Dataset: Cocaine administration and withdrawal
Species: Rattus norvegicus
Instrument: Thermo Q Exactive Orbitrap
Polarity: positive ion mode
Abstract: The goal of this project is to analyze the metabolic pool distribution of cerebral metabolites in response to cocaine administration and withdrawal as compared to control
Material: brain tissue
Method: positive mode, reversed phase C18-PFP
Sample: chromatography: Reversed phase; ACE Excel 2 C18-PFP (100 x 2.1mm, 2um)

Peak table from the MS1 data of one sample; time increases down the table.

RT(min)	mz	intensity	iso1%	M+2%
1.89	309.9	1.2e5	-	-
1.89	282.9	4.7e4	-	-
1.89	226.1	4.1e4	-	-
1.89	302.4	3.4e4	-	-
1.89	714.6	3.3e4	73	-
1.90	441.8	9.5e4	40	17
1.90	277.1	9.2e4	19	-
1.90	225.2	8.9e4	-	-
1.90	296.9	6.7e4	-	-
1.90	311.1	5.5e4	-	-
1.90	353.0	4.7e4	-	-
1.90	363.8	3.6e4	-	-
1.91	362.2	1.1e5	-	-
1.91	525.7	4.5e4	21	-
1.91	246.2	4.3e4	-	-
1.91	221.2	4.8e4	-	-
1.91	413.2	4.3e4	-	-
1.92	251.3	4.4e4	-	-
1.92	260.1	3.9e4	-	-
1.92	269.2	3.7e4	-	-
1.93	404.2	1.3e5	39	-
1.93	203.1	8.9e4	-	-
1.93	403.5	3.7e4	-	-
1.94	455.5	1.2e5	-	-
1.94	418.1	1.2e5	22	-
1.94	352.1	9.9e4	-	-
1.94	478.7	5.5e4	29	-
1.94	436.1	5.2e4	33	-
1.94	490.1	4.3e4	-	-
1.94	398.2	4.1e4	43	-
1.94	606.9	4.1e4	-	-
1.94	638.0	3.8e4	-	-
1.94	204.2	3.3e4	-	-
1.95	428.5	1.3e5	-	-
1.95	257.1	1.2e5	-	-
1.95	429.4	7.0e4	-	-
1.95	551.0	7.3e4	37	-
1.95	384.8	4.3e4	-	-
1.96	210.1	6.9e4	-	-
1.96	194.2	5.8e4	-	-
